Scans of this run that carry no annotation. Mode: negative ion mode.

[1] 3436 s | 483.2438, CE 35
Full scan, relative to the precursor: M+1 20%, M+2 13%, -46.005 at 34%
[437.3020,100]

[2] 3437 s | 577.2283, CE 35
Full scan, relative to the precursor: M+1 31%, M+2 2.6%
[174.9647,31]
[178.9877,8]
[187.1716,4]
[214.8425,10]
[317.3668,4]
[349.8282,5]
[401.2237,4]
[404.7577,4]
[405.3841,10]
[423.2821,20]
[459.3337,12]
[460.2759,19]
[498.2932,6]
[515.3474,6]
[516.6790,15]
[517.3716,50]
[518.3217,23]
[533.3021,9]
[534.4459,5]
[541.3945,10]
[542.4327,4]
[559.3736,100]
[560.3794,37]

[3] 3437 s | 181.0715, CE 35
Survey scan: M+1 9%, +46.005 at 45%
[58.9299,6]
[70.9084,5]
[88.9789,34]
[100.9693,44]
[112.9851,9]
[118.8375,36]
[130.9945,16]
[143.0035,11]
[148.9884,10]
[161.0194,9]
[163.0544,100]

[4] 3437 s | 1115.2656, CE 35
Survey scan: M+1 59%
[589.3666,6]
[608.4855,9]
[720.1254,4]
[951.4684,9]
[986.7179,16]
[999.4263,6]
[1027.0856,100]
[1052.5271,10]
[1071.3308,21]
[1084.5095,5]
[1085.7620,5]
[1096.3271,9]

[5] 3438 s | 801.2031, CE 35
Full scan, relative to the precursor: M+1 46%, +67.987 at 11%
[285.0521,4]
[665.3162,15]
[771.2858,62]
[783.3309,100]

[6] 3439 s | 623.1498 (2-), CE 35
[203.2291,17]
[210.6410,23]
[284.0263,18]
[299.1214,38]
[301.3233,20]
[311.2880,18]
[323.0263,66]
[357.2292,29]
[436.7170,72]
[438.3196,19]
[447.5166,44]
[459.7214,26]
[469.0140,17]
[480.1393,28]
[489.4252,16]
[501.4444,29]
[517.2590,17]
[534.4629,29]
[538.3455,26]
[543.2281,22]
[547.4390,15]
[571.4463,22]
[576.1733,15]
[578.3505,85]
[579.5776,100]
[587.1909,20]
[604.2088,44]
[605.4447,91]

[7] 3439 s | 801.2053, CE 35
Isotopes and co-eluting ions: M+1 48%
[285.1532,4]
[665.2841,19]
[771.3540,63]
[783.2508,100]

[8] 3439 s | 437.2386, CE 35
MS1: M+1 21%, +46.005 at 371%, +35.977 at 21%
[161.0013,11]
[305.2744,100]

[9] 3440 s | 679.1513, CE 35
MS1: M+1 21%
[272.1775,9]
[502.4297,10]
[503.4936,15]
[576.3841,9]
[593.1353,5]
[634.7067,5]
[635.3168,100]
[660.4717,8]
[661.4816,5]

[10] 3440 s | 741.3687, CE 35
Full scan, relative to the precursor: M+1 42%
[697.5488,100]

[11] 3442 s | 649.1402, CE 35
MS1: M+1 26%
[271.2831,9]
[272.2445,8]
[373.2540,4]
[415.3278,6]
[472.3520,4]
[516.3682,10]
[547.2211,19]
[566.0422,4]
[589.3995,6]
[605.2721,100]
[630.4501,7]
[631.3666,9]

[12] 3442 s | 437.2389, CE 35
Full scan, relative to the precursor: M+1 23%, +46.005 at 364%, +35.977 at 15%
[161.0004,13]
[305.2026,100]

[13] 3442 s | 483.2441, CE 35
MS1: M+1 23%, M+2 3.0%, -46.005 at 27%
[437.3401,30]
[438.3086,100]

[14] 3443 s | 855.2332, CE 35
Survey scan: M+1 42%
[464.9900,5]
[587.5474,5]
[810.6612,18]
[811.2906,100]
[836.3884,4]
[837.5554,7]

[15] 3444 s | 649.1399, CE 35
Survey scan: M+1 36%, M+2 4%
[272.1743,10]
[415.1859,5]
[469.2722,4]
[528.4119,4]
[545.4852,6]
[546.2534,5]
[547.3233,20]
[587.3537,5]
[589.4852,8]
[590.3428,5]
[603.1718,9]
[604.2946,7]
[605.2094,100]
[611.3433,4]
[612.4929,5]
[613.2260,5]
[627.2753,6]
[630.4176,10]
[631.3749,17]

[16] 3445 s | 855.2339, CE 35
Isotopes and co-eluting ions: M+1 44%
[587.4160,7]
[767.3823,5]
[783.2485,4]
[810.5928,21]
[811.2787,100]
[837.3384,5]

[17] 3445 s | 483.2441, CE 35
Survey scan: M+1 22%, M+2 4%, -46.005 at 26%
[437.3647,55]
[438.3029,100]

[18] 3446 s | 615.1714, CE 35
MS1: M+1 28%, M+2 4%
[307.1897,10]
[325.1564,6]
[349.1608,5]
[425.1698,4]
[427.1550,30]
[428.2478,6]
[451.1621,12]
[469.2074,37]
[470.2045,12]
[471.1779,100]
[472.2790,32]
[513.1616,14]
[514.3423,8]
[553.3051,15]
[554.3004,5]
[571.2343,10]

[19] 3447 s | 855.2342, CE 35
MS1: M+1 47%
[811.2165,100]
[812.2341,44]
[837.2311,7]

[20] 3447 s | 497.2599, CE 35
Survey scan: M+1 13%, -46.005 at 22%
[305.1691,4]
[451.3831,100]

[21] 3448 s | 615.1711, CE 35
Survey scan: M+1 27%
[307.0876,9]
[325.2156,6]
[427.2198,22]
[428.2237,6]
[451.1386,9]
[452.1956,4]
[469.2344,34]
[470.2630,13]
[471.2369,100]
[472.1846,25]
[509.3594,6]
[513.2751,17]
[514.1968,7]
[553.1555,10]
[554.2491,6]

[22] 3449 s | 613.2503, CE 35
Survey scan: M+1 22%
[187.1214,8]
[226.9299,7]
[252.9502,13]
[269.1429,13]
[289.2700,9]
[323.3108,10]
[374.1889,11]
[376.2250,12]
[389.0537,8]
[400.3217,8]
[408.8347,10]
[433.2275,8]
[435.5027,10]
[445.2191,18]
[467.1722,12]
[481.4512,8]
[482.3908,8]
[527.3954,51]
[541.3448,52]
[551.3311,24]
[552.5043,9]
[569.3543,100]
[571.5614,7]
[577.4012,23]
[583.5743,14]
[591.5281,21]
[594.5709,34]
[595.3864,41]

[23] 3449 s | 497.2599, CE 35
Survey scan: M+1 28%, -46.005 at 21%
[451.3300,100]

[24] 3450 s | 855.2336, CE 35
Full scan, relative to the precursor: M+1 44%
[242.9841,5]
[481.0491,5]
[541.4747,5]
[545.1276,5]
[587.3393,4]
[605.0774,5]
[606.3557,8]
[663.3955,5]
[679.4901,4]
[723.1740,7]
[768.2809,15]
[811.2523,79]
[812.1851,100]
[824.5263,6]
[837.2775,11]
[838.3651,10]

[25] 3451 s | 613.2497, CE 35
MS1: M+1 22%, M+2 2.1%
[203.9751,10]
[253.0101,28]
[254.1490,17]
[256.1730,19]
[261.2382,16]
[269.2198,26]
[335.2814,19]
[390.2874,15]
[404.0819,12]
[413.2827,36]
[419.2981,10]
[465.4755,45]
[467.4724,25]
[471.3256,23]
[476.1916,19]
[493.4118,10]
[511.4385,11]
[521.4875,15]
[541.2180,43]
[552.7387,23]
[567.2939,12]
[569.3872,100]
[570.4279,17]
[571.2774,72]
[577.1770,18]
[583.1821,23]
[594.6590,28]
[595.5129,55]

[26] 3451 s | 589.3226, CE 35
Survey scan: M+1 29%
[255.0315,16]
[268.1270,17]
[269.0723,25]
[270.1571,58]
[271.0308,12]
[284.9446,10]
[293.1489,13]
[373.1297,13]
[381.0417,10]
[390.4380,19]
[397.0104,22]
[405.2252,10]
[429.1837,11]
[442.1568,13]
[449.3936,17]
[471.2078,15]
[481.1745,24]
[514.5729,9]
[517.3735,35]
[527.3128,45]
[529.5447,54]
[531.4182,12]
[545.3455,83]
[547.2056,100]
[548.5273,22]
[561.4090,11]
[571.3051,98]
[572.3903,56]

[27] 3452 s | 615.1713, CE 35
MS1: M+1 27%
[307.2117,6]
[308.1238,6]
[427.2656,7]
[428.3022,19]
[452.2776,9]
[469.2435,11]
[470.2576,25]
[471.2303,31]
[472.2070,100]
[473.1207,21]
[510.3552,6]
[513.2670,5]
[514.2390,16]
[515.2784,4]
[554.1345,9]
[555.3174,4]
[599.3940,5]

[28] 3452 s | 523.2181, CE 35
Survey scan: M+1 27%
[168.1364,13]
[183.1890,17]
[234.9003,27]
[265.1646,32]
[295.7896,12]
[309.2567,15]
[317.2949,24]
[347.4011,87]
[357.3380,12]
[359.2346,19]
[361.4476,14]
[363.1111,19]
[379.4016,54]
[387.3586,26]
[391.3499,50]
[392.8681,16]
[423.4686,43]
[443.4688,36]
[477.4370,33]
[478.5807,11]
[479.2975,48]
[485.0461,39]
[486.4033,8]
[493.4753,11]
[495.1808,46]
[503.5095,12]
[505.3259,100]
[506.8074,18]

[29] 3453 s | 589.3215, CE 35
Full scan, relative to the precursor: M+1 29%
[269.1915,47]
[270.1951,19]
[271.2030,16]
[282.1264,11]
[282.9701,11]
[395.1844,8]
[409.2843,18]
[423.4014,18]
[441.8178,19]
[457.4536,10]
[469.2578,34]
[481.3233,10]
[497.7166,11]
[517.3481,17]
[525.3018,10]
[527.2363,32]
[528.2202,16]
[529.5054,14]
[543.1490,33]
[545.2930,48]
[547.2296,28]
[548.3777,9]
[557.0498,8]
[559.4576,14]
[567.5643,24]
[569.0060,10]
[571.2222,100]
[572.8594,10]

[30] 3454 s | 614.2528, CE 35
[219.0624,13]
[311.1758,14]
[325.0643,11]
[421.2574,25]
[465.3984,17]
[469.5115,28]
[491.3755,12]
[495.4507,20]
[497.2465,32]
[520.0441,14]
[523.2537,36]
[524.0975,27]
[525.2062,11]
[539.6498,24]
[541.2729,100]
[547.2914,35]
[551.4388,36]
[553.4788,39]
[554.3687,15]
[555.9449,11]
[565.2075,19]
[569.3757,31]
[570.4207,62]
[571.1883,14]
[583.0676,21]
[586.2986,24]
[595.4606,39]
[596.5676,15]

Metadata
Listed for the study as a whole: Petroselinum crispum, blank sample
MS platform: LTQ-FT (Thermo Fisher Scientific)
This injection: cultivar: Paramount; treatment: cultivation shelf grown; tissue: shoot; organism: Petroselinum crispum
Dataset: LC-MS analysis of parsley
